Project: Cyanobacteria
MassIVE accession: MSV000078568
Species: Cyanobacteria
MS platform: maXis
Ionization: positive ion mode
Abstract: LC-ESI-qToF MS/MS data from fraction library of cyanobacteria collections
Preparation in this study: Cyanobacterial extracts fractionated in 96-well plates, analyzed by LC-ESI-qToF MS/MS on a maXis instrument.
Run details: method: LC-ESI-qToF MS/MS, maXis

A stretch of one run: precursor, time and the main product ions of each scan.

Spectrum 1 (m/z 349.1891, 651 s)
mz,intensity
158.965,69
218.168,69
309.205,69
320.117,93
331.265,100
347.117,100
347.171,43

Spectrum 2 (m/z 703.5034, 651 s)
mz,intensity
90.972,30
158.963,100
226.952,95
226.983,38
249.186,24
294.869,28
294.932,25
319.224,24
362.925,27
400.835,24
430.912,66
431.939,28
456.309,32
485.379,27
489.350,32
494.484,35
494.575,45
498.900,36
566.888,50
699.419,26
701.390,62
701.545,29

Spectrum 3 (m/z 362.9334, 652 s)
mz,intensity
90.998,6
122.129,7
159.000,65
187.105,6
195.170,6
213.120,6
227.003,100
228.005,11
231.196,6
240.133,7
252.933,7
295.000,5
307.276,6
320.936,13
324.876,7
353.406,6
360.189,6
360.404,15
361.187,10
361.231,14
361.314,21
361.410,6

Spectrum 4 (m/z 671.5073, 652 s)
mz,intensity
123.066,69
130.017,70
141.086,62
184.930,100
227.000,92
228.011,58
257.158,58
266.017,55
268.047,70
305.238,69
333.155,55
417.360,71
456.285,60
468.371,57
543.523,61
571.413,64
589.603,56
598.690,57
640.617,78
641.091,60
668.541,95
669.547,86

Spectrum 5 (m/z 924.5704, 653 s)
mz,intensity
152.106,26
332.189,10
426.394,13
441.387,16
467.497,11
471.374,12
494.436,27
494.675,100
495.440,12
495.681,29
496.681,15
496.728,10
509.701,11
567.430,10
835.763,14
844.742,14
888.738,40
893.806,12
920.784,28
921.795,21
922.220,22
922.813,17

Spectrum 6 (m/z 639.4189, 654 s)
mz,intensity
97.084,65
115.138,89
231.141,66
271.227,61
283.328,71
297.285,66
331.304,68
337.002,69
347.267,68
351.239,68
359.272,79
363.022,82
365.018,60
383.344,65
424.380,69
520.709,77
569.431,100
570.430,82
571.208,92
621.834,60
637.382,60
637.573,79

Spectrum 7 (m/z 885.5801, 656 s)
mz,intensity
226.950,12
241.119,10
362.921,11
451.276,11
455.308,100
456.317,14
494.561,11
532.230,11
535.289,10
555.320,12
563.273,12
565.289,15
609.314,26
610.322,21
815.007,11
818.565,16
819.569,14
839.509,25
840.517,11
882.584,11
883.436,12
883.591,14

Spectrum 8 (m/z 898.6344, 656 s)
mz,intensity
201.209,14
227.002,39
255.267,14
257.280,100
258.285,17
271.300,14
272.316,13
275.289,20
467.654,14
518.432,31
535.438,13
546.437,21
561.472,14
590.476,20
592.958,14
824.755,45
826.751,13
852.767,18
853.756,42
881.802,18
895.769,30
896.922,15

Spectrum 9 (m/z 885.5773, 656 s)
mz,intensity
293.099,35
449.358,31
455.414,100
457.419,31
477.789,28
494.680,43
550.381,34
563.395,94
565.409,39
609.443,91
610.449,42
818.743,56
819.744,31
827.692,29
827.737,31
839.694,34
840.710,28
844.742,36
845.736,31
846.719,32
881.798,27
883.704,33

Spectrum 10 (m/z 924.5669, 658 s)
mz,intensity
325.315,8
340.338,8
450.468,9
451.483,9
493.538,16
494.545,8
494.775,100
495.553,10
495.778,61
496.793,14
508.794,10
510.827,8
554.535,11
603.557,10
844.905,12
876.944,10
879.921,8
879.938,8
888.926,13
922.016,17
922.425,21
923.013,40

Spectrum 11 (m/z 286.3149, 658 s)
mz,intensity
177.131,98
217.198,93
222.963,100
243.982,95
268.274,88

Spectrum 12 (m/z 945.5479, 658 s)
mz,intensity
135.175,41
194.168,43
202.075,49
401.394,41
401.458,51
441.907,44
458.418,88
469.876,40
494.776,40
495.792,47
513.061,46
522.826,43
531.517,45
533.508,47
561.512,41
585.539,41
589.526,100
627.637,49
884.979,45
901.961,62
943.060,63
944.013,81

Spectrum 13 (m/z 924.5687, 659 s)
mz,intensity
226.999,6
441.402,8
480.667,5
493.424,5
494.673,100
495.673,40
495.746,4
496.680,7
508.688,4
652.031,5
720.008,4
844.731,4
859.744,4
879.755,5
888.723,10
898.746,4
920.800,6
921.808,21
922.210,8
922.755,4
922.831,8
922.902,4

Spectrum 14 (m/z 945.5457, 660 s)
mz,intensity
227.003,82
229.251,44
301.276,50
494.677,57
495.670,73
508.694,56
515.353,49
523.717,47
527.379,47
534.405,50
571.405,57
589.401,77
590.467,46
608.449,45
672.437,46
721.638,45
855.677,45
902.676,46
941.957,49
942.846,100
942.907,69
943.840,54

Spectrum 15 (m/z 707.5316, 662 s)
mz,intensity
200.949,7
203.144,9
226.954,6
275.242,6
277.195,7
341.218,6
383.219,7
390.842,7
404.919,7
427.283,7
476.229,9
500.051,7
507.332,8
671.479,8
703.483,13
704.036,8
704.495,33
704.569,8
705.272,7
705.507,80
705.630,7
707.524,100

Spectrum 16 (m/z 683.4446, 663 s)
mz,intensity
143.104,9
150.140,8
191.072,7
226.954,10
243.140,7
249.156,8
257.100,9
283.264,8
320.852,7
339.130,10
375.251,7
525.860,7
542.928,8
597.320,7
598.332,7
619.409,8
629.321,7
629.503,7
639.522,8
647.506,7
681.397,12
683.438,100

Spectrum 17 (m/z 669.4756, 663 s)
mz,intensity
226.954,16
243.173,9
257.225,9
272.702,8
283.264,9
294.965,8
331.180,10
364.925,9
382.316,8
387.670,10
390.284,8
413.223,8
413.353,9
429.280,10
456.243,8
601.320,8
650.556,8
666.409,8
666.527,8
667.413,13
667.533,11
669.471,100

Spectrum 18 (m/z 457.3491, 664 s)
mz,intensity
120.964,4
184.882,4
186.894,3
186.997,4
191.105,4
201.132,4
233.087,11
277.061,4
289.090,4
314.795,5
323.860,4
345.218,43
352.317,4
370.132,4
378.074,5
393.237,4
415.296,18
416.297,6
418.251,4
438.370,4
455.313,100
455.507,12

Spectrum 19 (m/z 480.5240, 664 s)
mz,intensity
116.109,25
149.025,23
170.057,22
211.104,25
228.235,24
237.146,25
247.243,25
256.266,100
257.263,35
270.268,22
285.292,24
343.228,24
413.283,29
415.199,24
435.363,45
441.305,41
442.310,35
463.416,24
477.355,26
478.189,28
478.537,26
478.781,25

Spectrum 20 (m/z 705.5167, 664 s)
mz,intensity
139.106,19
158.965,21
182.093,23
226.951,43
226.994,21
313.218,24
321.158,21
362.930,38
365.928,20
422.233,19
430.912,49
494.563,32
498.903,30
500.861,19
566.068,20
570.328,21
669.490,23
669.969,57
701.391,21
701.444,23
703.418,28
703.488,100

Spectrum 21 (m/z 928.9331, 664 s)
mz,intensity
107.972,5
438.495,8
463.305,5
494.566,100
495.571,45
496.571,11
507.353,5
509.575,7
554.293,5
582.287,5
590.790,5
603.444,5
649.312,5
649.459,5
727.494,5
818.598,5
844.550,15
845.556,10
846.557,6
888.539,18
889.534,8
925.563,5

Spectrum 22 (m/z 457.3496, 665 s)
mz,intensity
209.099,5
209.154,5
233.091,6
252.877,8
255.947,4
290.125,5
299.154,4
320.866,13
345.214,12
346.228,8
359.237,4
389.180,6
392.213,5
393.211,11
415.296,21
416.311,12
439.368,5
454.488,7
455.223,9
455.314,100
455.493,8
455.524,6

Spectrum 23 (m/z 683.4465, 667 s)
mz,intensity
150.160,81
158.994,72
173.194,62
177.157,100
199.212,68
210.103,67
239.230,61
276.296,61
323.271,65
331.254,58
347.270,55
410.371,71
469.388,68
477.395,57
485.361,65
550.855,67
566.583,62
600.417,62
613.470,61
651.162,64
669.539,70
679.627,59

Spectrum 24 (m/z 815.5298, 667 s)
mz,intensity
156.203,64
205.124,77
241.177,74
251.230,67
266.021,72
268.149,67
270.177,62
387.333,61
389.259,65
428.292,81
459.321,64
476.387,67
494.676,100
496.674,61
538.447,77
538.512,64
627.508,74
677.940,62
681.043,75
747.628,78
811.871,61
815.519,64

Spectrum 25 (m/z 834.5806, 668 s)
mz,intensity
151.109,14
158.997,12
226.997,26
243.164,12
257.281,19
258.283,21
267.967,12
284.146,23
305.244,15
421.338,13
427.396,15
431.008,16
448.239,16
495.670,12
558.437,100
559.447,65
563.382,17
567.004,21
703.009,17
765.892,12
829.529,15
830.685,13

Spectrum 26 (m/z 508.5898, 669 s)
mz,intensity
155.141,46
156.105,45
222.133,45
227.001,100
254.298,51
301.237,46
373.234,41
375.290,45
406.037,54
423.246,41
437.333,47
438.328,55
440.344,47
441.405,43
442.393,47
445.345,44
453.450,39
453.892,42
469.423,46
505.491,38
506.502,38
506.659,42

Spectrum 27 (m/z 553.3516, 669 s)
mz,intensity
149.054,7
184.922,6
199.141,8
284.352,6
305.042,7
320.961,8
390.927,8
420.890,7
441.309,24
442.314,11
457.443,7
465.344,10
483.331,7
497.383,100
497.451,8
498.392,37
499.385,8
500.395,10
550.741,14
551.469,60
551.609,9
551.760,13

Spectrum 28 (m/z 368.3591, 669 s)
mz,intensity
86.098,76
157.006,76
187.099,92
201.087,80
227.172,88
324.380,100
331.988,76
350.345,96

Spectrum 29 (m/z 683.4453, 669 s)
mz,intensity
145.131,31
149.090,30
173.178,35
200.224,36
203.113,36
257.285,30
306.953,33
342.090,44
355.158,38
383.462,38
408.206,30
410.421,44
467.412,32
544.076,33
613.992,37
614.465,38
615.275,32
649.595,32
657.523,33
679.721,38
681.526,39
681.601,100

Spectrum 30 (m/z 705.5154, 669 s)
mz,intensity
158.996,43
173.120,24
200.999,22
227.000,100
277.234,23
363.006,70
427.363,21
431.009,62
432.004,21
491.517,21
494.673,34
495.675,36
499.000,26
500.021,30
570.443,21
655.636,23
670.087,23
701.569,25
701.631,25
702.538,22
702.679,34
703.640,57

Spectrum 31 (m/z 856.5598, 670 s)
mz,intensity
129.140,23
173.136,27
226.953,34
271.086,23
375.246,25
416.293,23
429.238,100
430.245,26
438.509,32
440.283,26
450.266,29
455.313,37
494.559,50
495.564,39
522.598,23
579.278,36
581.289,61
621.398,23
733.401,25
852.586,27
853.489,25
854.575,41

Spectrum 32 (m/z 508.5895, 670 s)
mz,intensity
94.065,66
171.062,49
185.020,59
200.094,51
256.316,66
270.323,48
316.798,47
336.322,50
337.129,51
374.874,47
386.191,49
421.211,100
437.225,51
463.276,65
469.280,51
469.316,73
470.354,70
474.295,57
478.282,58
505.521,53
506.526,58
506.560,80

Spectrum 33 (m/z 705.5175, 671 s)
mz,intensity
90.980,16
123.097,14
158.961,41
191.106,14
219.949,14
226.806,18
226.954,36
251.197,15
320.219,27
362.924,30
430.908,100
437.968,16
458.977,16
498.891,24
566.883,17
580.269,15
594.415,15
666.712,15
701.469,23
702.396,20
702.486,18
703.504,37

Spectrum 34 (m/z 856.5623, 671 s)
mz,intensity
186.116,56
201.163,64
216.923,73
226.949,91
276.113,100
429.238,65
430.248,88
430.915,77
438.504,89
441.262,57
449.269,95
451.302,68
475.762,67
493.294,57
575.310,58
581.277,72
809.664,68
818.802,58
831.436,59
852.570,59
853.603,95
854.668,83

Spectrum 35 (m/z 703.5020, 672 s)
mz,intensity
158.965,100
226.952,75
227.082,33
231.131,33
314.219,31
319.223,55
362.921,81
430.911,94
431.909,39
441.341,31
448.275,37
450.267,31
498.892,33
520.840,35
669.463,44
669.961,68
671.466,32
672.803,35
687.350,31
689.496,55
700.769,59
701.409,66

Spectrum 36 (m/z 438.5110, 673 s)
mz,intensity
130.970,50
173.024,63
186.902,40
200.109,39
203.130,43
218.825,64
239.149,41
258.983,40
300.988,40
321.865,50
328.804,40
348.028,44
371.168,100
372.169,43
393.215,41
395.135,40
399.308,45
406.226,40
435.218,42
436.229,57
436.322,64
436.477,41

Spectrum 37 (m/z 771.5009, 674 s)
mz,intensity
158.963,31
177.170,18
226.952,100
232.891,19
357.298,18
362.925,27
371.280,19
430.919,61
498.902,82
519.700,20
566.891,20
634.884,47
702.877,36
707.523,25
730.520,20
767.526,22
767.544,34
768.561,30
768.862,19
769.458,22
769.509,36
769.565,19

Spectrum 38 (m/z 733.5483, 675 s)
mz,intensity
216.928,41
217.130,46
226.950,45
226.976,50
289.147,47
319.225,66
430.920,69
431.933,43
447.916,49
461.257,41
479.288,61
481.557,44
498.887,50
529.308,45
547.219,41
572.348,41
599.484,43
669.476,41
691.504,47
715.510,69
730.503,62
731.527,100

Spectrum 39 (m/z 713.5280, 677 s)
mz,intensity
178.107,25
203.220,28
213.063,28
217.159,27
229.117,27
235.255,26
243.204,26
257.141,27
297.178,27
341.205,28
341.282,27
499.028,27
561.592,27
576.568,28
627.734,26
643.653,25
644.512,28
653.772,26
681.071,28
710.649,41
711.595,100
711.731,34

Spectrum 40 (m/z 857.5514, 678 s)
mz,intensity
122.857,25
147.156,28
149.169,28
159.002,31
173.064,24
175.189,25
226.990,25
243.978,24
245.139,26
311.079,26
326.959,29
363.027,23
427.336,27
430.333,27
448.001,28
480.671,24
488.968,29
581.420,100
582.421,100
723.679,29
854.735,27
855.731,25

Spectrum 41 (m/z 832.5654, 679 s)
mz,intensity
141.141,4
149.134,3
227.058,5
281.195,4
282.203,5
284.220,4
324.155,3
354.961,3
418.198,4
494.801,6
556.564,100
557.572,33
558.575,17
558.632,3
567.150,3
765.944,3
814.931,5
817.928,4
829.936,6
830.065,4
830.751,4
830.928,5

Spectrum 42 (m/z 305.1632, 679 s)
mz,intensity
205.784,62
207.134,48
225.171,64
257.271,51
303.244,33
303.285,100

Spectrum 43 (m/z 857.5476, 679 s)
mz,intensity
136.039,20
173.101,23
190.199,25
227.056,31
309.280,17
344.332,17
363.095,18
401.446,21
414.457,19
429.440,22
439.714,31
450.457,19
494.800,19
495.825,21
581.562,100
582.571,26
584.142,32
813.970,18
853.989,28
854.963,18
855.956,30
856.034,27

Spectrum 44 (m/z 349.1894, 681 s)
mz,intensity
218.220,52
305.356,52
341.935,40
346.240,42
347.211,100
347.259,32

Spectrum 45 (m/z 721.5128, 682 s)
mz,intensity
139.075,24
161.133,21
193.124,23
193.163,20
226.955,32
275.146,20
279.226,20
378.891,20
446.820,22
466.253,22
479.321,21
495.327,20
519.342,100
520.344,41
545.343,22
689.467,20
703.499,27
717.462,31
717.833,24
718.817,52
719.491,56
719.818,39

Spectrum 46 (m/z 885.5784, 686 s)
mz,intensity
226.952,13
255.177,6
398.185,7
452.525,9
455.314,11
494.561,15
522.599,7
563.274,25
564.289,9
592.250,9
609.323,30
610.320,28
818.603,7
826.518,13
839.512,7
840.535,19
842.542,8
843.541,9
881.627,12
881.705,7
882.594,11
885.565,100

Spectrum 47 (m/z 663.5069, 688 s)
mz,intensity
158.965,2
226.951,4
243.946,2
320.858,2
322.337,2
330.731,2
362.924,4
430.909,3
447.933,2
456.841,2
494.575,2
498.906,2
503.409,2
524.829,2
525.283,3
529.326,2
552.843,2
591.083,2
661.397,2
661.462,5
661.497,3
663.499,100

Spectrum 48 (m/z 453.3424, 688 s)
mz,intensity
142.044,8
149.031,9
170.105,8
184.890,14
187.037,100
188.038,6
189.042,10
228.270,6
239.162,9
253.168,7
267.066,9
268.959,8
270.312,10
274.111,8
318.923,8
364.359,7
411.240,9
413.269,12
426.400,8
450.274,11
451.248,13

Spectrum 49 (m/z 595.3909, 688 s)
mz,intensity
90.977,51
184.889,49
189.083,43
226.951,76
241.272,66
259.118,53
297.336,51
301.348,49
324.966,56
326.884,43
344.340,51
362.929,43
428.292,52
456.840,43
469.280,52
492.545,100
525.292,59
538.584,49
547.279,50
555.330,44
591.549,51
593.381,46

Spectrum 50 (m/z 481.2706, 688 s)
mz,intensity
135.114,44
141.137,39
166.100,57
188.105,50
228.228,37
257.267,40
276.946,36
293.133,44
299.113,56
305.160,36
383.411,41
438.472,38
439.331,28
441.296,100
442.314,41
448.767,49
478.287,48
478.515,23
479.242,40
479.278,37
479.344,31

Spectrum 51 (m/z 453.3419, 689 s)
mz,intensity
113.097,1
159.043,1
187.037,34
188.042,3
228.069,1
228.285,1
236.905,1
242.280,1
256.297,1
275.167,1
301.247,1
315.185,1
316.167,1
350.137,1
351.195,1
386.228,1
388.207,1
450.269,2
451.217,1
451.264,1
451.363,1
453.337,100

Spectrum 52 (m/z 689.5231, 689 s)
mz,intensity
210.267,2
214.965,1
226.957,1
231.140,1
267.196,1
302.222,1
310.198,1
353.912,1
401.934,1
453.298,1
503.311,1
622.386,1
667.196,1
671.527,2
672.646,1
684.545,1
685.505,2
686.593,2
687.371,2
687.437,1
687.497,2
689.513,100

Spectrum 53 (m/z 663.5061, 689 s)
mz,intensity
235.125,30
243.170,32
247.206,35
314.980,32
327.089,35
362.927,100
363.941,34
390.182,32
391.174,29
425.315,28
431.916,30
447.162,36
459.966,29
500.871,30
509.406,38
524.857,34
595.381,31
629.377,29
640.923,30
659.552,40
660.597,30
661.505,41

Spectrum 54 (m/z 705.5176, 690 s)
mz,intensity
200.961,21
226.952,44
277.179,19
287.248,18
319.233,19
343.819,20
362.921,33
407.230,18
430.912,53
452.277,18
566.898,20
634.349,18
642.925,19
669.450,25
670.485,19
687.512,19
691.493,22
698.476,21
701.472,25
701.528,32
702.396,32
703.495,100

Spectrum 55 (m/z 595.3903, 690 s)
mz,intensity
157.079,7
226.949,11
226.978,8
252.873,7
280.244,8
282.344,7
287.082,8
388.860,8
421.224,7
506.571,13
511.249,8
525.292,7
526.311,7
534.593,12
566.624,8
571.358,10
574.902,7
578.543,7
591.527,8
592.538,14
593.630,7
595.383,100

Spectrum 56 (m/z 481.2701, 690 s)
mz,intensity
141.172,10
177.114,9
259.112,9
271.140,9
281.906,11
343.771,6
394.444,8
405.369,8
410.135,7
423.228,7
433.365,6
438.455,11
439.285,6
441.301,6
442.302,4
464.515,8
478.547,6
479.238,8
479.273,9
481.264,100

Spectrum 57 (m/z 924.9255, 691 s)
mz,intensity
257.224,2
267.206,2
275.236,2
378.895,2
407.177,2
447.919,2
492.355,2
494.448,2
494.566,100
494.656,3
495.387,2
495.569,44
496.570,15
509.531,2
537.233,2
602.276,2
607.270,2
645.275,2
760.045,2
857.525,2
921.572,2
922.009,5

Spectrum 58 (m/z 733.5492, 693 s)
mz,intensity
126.063,16
133.083,15
153.095,14
158.965,17
170.091,14
226.957,34
284.799,14
317.201,21
347.256,16
388.201,14
410.290,14
430.908,14
443.925,15
480.257,14
481.289,15
687.495,100
688.505,31
689.506,38
690.508,32
698.985,21
731.425,20
731.513,52

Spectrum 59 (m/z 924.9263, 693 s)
mz,intensity
281.126,3
344.349,3
362.930,3
378.909,3
381.202,3
444.218,3
494.565,100
495.566,38
496.576,11
498.666,3
529.167,3
581.266,3
615.505,3
645.267,4
692.777,3
705.449,3
857.523,3
858.516,3
888.604,3
921.654,3
922.018,5
923.003,4

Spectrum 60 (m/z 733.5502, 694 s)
mz,intensity
222.098,22
226.951,27
294.935,26
326.888,22
347.257,29
362.927,56
430.909,94
453.325,32
494.561,100
495.562,47
498.902,29
566.899,26
687.489,40
688.485,38
689.510,40
690.522,39
693.919,23
698.492,24
730.522,28
731.415,46
731.521,96
731.658,29

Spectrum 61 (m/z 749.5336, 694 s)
mz,intensity
127.037,30
177.089,27
195.106,26
226.956,33
253.151,26
295.176,32
339.253,37
340.185,28
395.248,26
474.919,26
494.555,40
495.291,100
496.300,39
518.295,26
617.516,27
705.506,30
709.371,28
746.641,27
746.830,84
747.438,28
747.510,55
747.847,50

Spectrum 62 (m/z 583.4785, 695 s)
mz,intensity
122.101,46
171.113,46
188.907,39
200.966,40
226.957,49
254.289,95
282.281,38
294.169,45
329.246,74
373.259,39
387.399,46
492.350,46
493.542,44
511.180,40
537.574,64
567.362,50
580.372,39
580.640,100
580.924,49
581.355,75
581.441,68
581.637,53

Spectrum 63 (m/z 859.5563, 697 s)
mz,intensity
107.045,6
159.000,6
227.000,6
231.149,7
312.143,6
366.924,6
413.350,6
435.380,7
448.025,6
494.675,12
523.968,6
534.311,6
556.432,18
587.480,7
712.071,6
781.769,6
832.733,100
833.620,6
833.737,28
839.031,7
848.617,6
857.723,11
